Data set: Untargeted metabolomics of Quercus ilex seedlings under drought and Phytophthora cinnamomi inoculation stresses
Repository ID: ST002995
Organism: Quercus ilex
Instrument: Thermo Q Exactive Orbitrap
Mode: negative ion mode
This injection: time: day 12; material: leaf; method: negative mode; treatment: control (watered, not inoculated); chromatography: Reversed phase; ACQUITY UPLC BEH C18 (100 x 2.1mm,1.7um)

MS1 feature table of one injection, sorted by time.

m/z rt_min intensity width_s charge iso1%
447.1861 6.56 5.8e5 4 - -
377.1188 6.56 5.6e5 3 - -
657.2260 6.56 5.5e5 3 - -
498.2432 6.56 5.1e5 4 - -
483.1862 6.57 2.8e6 4 1 25
469.1923 6.57 1.7e6 4 1 26
512.2033 6.57 1.5e6 4 - -
415.1970 6.57 1.5e6 6 - -
549.2551 6.57 1.3e6 4 1 34
453.1758 6.57 1.0e6 4 - -
537.1795 6.57 9.1e5 4 - -
491.1744 6.57 7.4e5 4 - -
557.0907 6.57 4.8e5 3 - -
571.2390 6.59 3.8e6 4 1 33
585.2341 6.59 1.4e6 3 - -
511.1450 6.59 1.2e6 4 - -
407.1713 6.59 9.0e5 3 - -
385.1864 6.59 8.1e5 6 - -
753.5125 6.59 5.7e5 3 - -
629.2807 6.59 4.9e5 3 - -
387.1446 6.60 2.8e6 4 1 24
485.1663 6.60 2.0e6 4 - -
565.2495 6.60 1.8e6 4 1 26
601.2496 6.60 1.8e6 5 1 31
551.2707 6.60 1.3e6 4 1 29
501.1378 6.60 1.3e6 4 1 24
507.2260 6.60 1.2e6 4 - -
435.2232 6.60 1.1e6 4 1 25
375.2746 6.60 8.7e5 3 - -
539.2128 6.60 8.6e5 4 1 29
503.2124 6.60 8.0e5 15 1 30
411.2515 6.60 7.7e5 3 - -
243.1235 6.60 7.6e5 4 - -
315.1447 6.60 7.2e5 3 - -
537.2551 6.60 7.0e5 4 - -
319.0769 6.60 5.6e5 8 - -
473.2520 6.60 5.4e5 3 - -
639.2278 6.60 5.0e5 3 - -
615.2444 6.61 3.6e6 6 1 34
555.2447 6.61 3.1e6 4 - -
557.2233 6.61 2.5e6 4 1 32
407.1919 6.61 2.1e6 3 - -
475.1800 6.61 1.8e6 4 - -
685.2498 6.61 1.8e6 3 1 43
535.2391 6.61 1.6e6 4 - -
499.2183 6.61 1.6e6 4 1 26
623.2321 6.61 1.5e6 2 - -
523.2388 6.61 1.2e6 4 - -
539.2341 6.61 1.2e6 4 - -
619.2594 6.61 1.0e6 5 1 24
521.2598 6.61 6.4e5 6 - -
501.2341 6.61 6.2e5 4 - -
431.1554 6.63 3.7e6 4 1 21
545.1867 6.63 2.9e6 4 1 26
573.2164 6.63 1.7e6 3 1 33
509.2022 6.63 1.6e6 5 1 26
579.2266 6.63 1.6e6 5 1 23
585.2544 6.63 1.2e6 4 1 37
555.1327 6.63 1.1e6 3 - -
385.1501 6.63 9.8e5 4 1 19
491.2132 6.63 6.6e5 5 - -
453.1379 6.63 5.8e5 3 - -
613.1743 6.63 5.6e5 3 - -
112.9821 6.64 3.0e6 4 - -
575.2323 6.64 1.0e6 7 1 31
715.2596 6.64 7.2e5 3 - -
389.1815 6.64 5.7e5 5 - -
421.2441 6.65 3.5e6 4 1 22
461.2027 6.65 2.8e6 6 1 26
455.2133 6.65 2.8e6 3 1 19
355.0820 6.65 1.5e6 3 - -
489.2318 6.65 1.5e6 4 - -
419.2285 6.65 1.4e6 4 1 23
327.2285 6.65 1.3e6 3 - -
469.0747 6.65 1.0e6 3 - -
487.2158 6.65 8.4e5 3 - -
131.9441 6.65 7.0e5 15 - -
397.1135 6.65 7.0e5 3 - -
207.9309 6.65 6.5e5 16 - -
643.2221 6.65 5.4e5 4 - -
529.1918 6.67 2.9e6 3 1 22
467.1919 6.67 2.9e6 5 1 26
653.2214 6.67 2.3e6 2 1 31
517.1896 6.67 2.1e6 4 1 21
597.1246 6.67 2.1e6 3 - -
609.1245 6.67 2.0e6 4 1 37
555.2278 6.67 1.6e6 4 - -
631.2393 6.67 1.5e6 3 - -
597.1793 6.67 1.2e6 5 - -
232.9442 6.67 1.2e6 15 - -
520.9094 6.67 1.2e6 14 - -
525.1970 6.67 9.8e5 5 - -
699.2257 6.67 9.0e5 2 - -
683.2100 6.67 7.9e5 3 - -
541.2496 6.67 7.5e5 5 - -
280.8980 6.67 6.5e5 15 - -
717.1848 6.67 5.1e5 3 - -
581.1850 6.68 2.8e6 5 1 26
543.2068 6.68 2.5e6 4 1 23
559.2021 6.68 1.6e6 3 - -
